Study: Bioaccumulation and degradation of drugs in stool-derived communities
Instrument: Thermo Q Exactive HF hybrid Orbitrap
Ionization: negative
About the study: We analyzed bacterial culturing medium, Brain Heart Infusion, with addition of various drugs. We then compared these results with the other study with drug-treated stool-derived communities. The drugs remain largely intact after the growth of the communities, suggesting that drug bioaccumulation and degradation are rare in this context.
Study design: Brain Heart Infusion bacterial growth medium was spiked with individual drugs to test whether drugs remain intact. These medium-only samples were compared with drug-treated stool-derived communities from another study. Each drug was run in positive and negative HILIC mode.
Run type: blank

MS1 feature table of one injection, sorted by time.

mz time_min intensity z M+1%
264.8820 2.92 1.9e5 - -
336.8876 2.92 1.9e5 - -
181.9467 2.92 1.7e5 - -
154.9276 2.92 1.1e5 - -
352.9035 2.92 8.0e4 - -
412.8825 2.92 7.4e4 - -
242.8999 2.92 6.2e4 - -
170.9905 2.92 6.0e4 - -
310.8875 2.92 6.0e4 - -
434.8644 2.92 5.4e4 - -
384.8408 2.92 5.4e4 - -
179.8916 2.92 5.2e4 - -
300.9319 2.92 4.7e4 - -
338.8355 2.92 4.2e4 - -
456.8463 2.92 4.0e4 - -
305.8851 2.92 3.8e4 - -
186.8651 2.92 3.6e4 - -
368.8246 2.92 3.5e4 - -
254.8530 2.92 3.2e4 - -
404.8750 2.92 3.2e4 - -
296.8199 2.92 3.2e4 - -
274.8875 2.92 3.1e4 - -
174.9464 2.92 3.1e4 - -
362.8591 2.92 2.5e4 - -
342.8248 2.92 2.5e4 - -
163.0143 2.92 2.5e4 - -
80.9739 2.92 2.4e4 - -
318.8536 2.92 2.4e4 - -
153.8679 2.92 2.2e4 - -
426.8569 2.92 2.2e4 - -
314.9057 2.93 2.3e5 - -
316.8535 2.93 1.9e5 - -
210.9622 2.93 1.6e5 - -
294.8715 2.93 1.1e5 - -
88.9871 2.93 1.1e5 - -
198.9175 2.93 9.8e4 - -
236.8872 2.93 7.9e4 - -
292.9236 2.93 7.7e4 - -
266.8823 2.93 6.7e4 - -
138.9841 2.93 6.1e4 - -
346.8428 2.93 5.6e4 - -
152.9038 2.93 4.6e4 - -
185.0063 2.93 4.6e4 - -
310.9788 2.93 4.6e4 - -
154.9043 2.93 4.5e4 - -
301.9061 2.93 4.3e4 - -
296.8714 2.93 3.2e4 - -
414.8307 2.93 3.2e4 - -
466.8015 2.93 3.1e4 - -
374.8852 2.93 3.0e4 - -
306.8981 2.93 3.0e4 - -
334.8699 2.93 2.9e4 - -
150.0012 2.93 2.4e4 - -
267.0099 2.93 2.4e4 - -
311.8512 2.93 2.3e4 - -
119.0243 2.93 2.1e4 - -
330.9215 2.93 2.1e4 - -
159.9647 2.94 6.1e4 - -
178.8838 2.94 5.3e4 - -
132.9455 2.94 4.3e4 - -
142.9744 2.94 4.1e4 - -
208.9465 2.94 3.8e4 - -
235.0034 2.94 3.2e4 - -
362.0513 2.94 2.8e4 - -
180.9304 2.94 2.5e4 - -
268.8778 2.94 2.4e4 - -
171.9100 2.94 2.3e5 - -
420.0663 2.94 5.3e4 - -
193.0235 2.94 4.2e4 - -
241.0918 2.94 4.0e4 - -
400.0322 2.94 3.4e4 - -
496.0619 2.94 3.1e4 - -
231.9370 2.94 2.9e4 - -
293.0634 2.94 2.7e4 - -
488.0543 2.94 2.1e4 - -
335.0341 2.94 2.0e4 - -
316.1233 2.95 1.8e5 - -
173.1039 2.95 1.7e5 - -
398.0843 2.95 1.4e5 - -
326.0789 2.95 1.1e5 - -
368.0947 2.95 1.1e5 - -
91.0193 2.95 9.4e4 - -
459.2813 2.95 8.3e4 - -
376.1023 2.95 8.1e4 - -
394.0664 2.95 7.6e4 - -
280.0736 2.95 7.4e4 - -
294.1415 2.95 6.9e4 - -
378.0502 2.95 6.8e4 - -
407.3096 2.95 6.3e4 - -
277.1191 2.95 5.3e4 - -
137.1195 2.95 4.4e4 - -
328.0793 2.95 4.2e4 - -
320.0661 2.95 3.7e4 - -
481.2633 2.95 3.4e4 - -
178.1352 2.95 3.2e4 - -
234.1579 2.95 2.9e4 - -
98.9723 2.95 2.5e4 - -
227.1399 2.95 2.3e4 - -
430.0217 2.95 2.2e4 - -
261.0729 2.95 2.2e4 - -
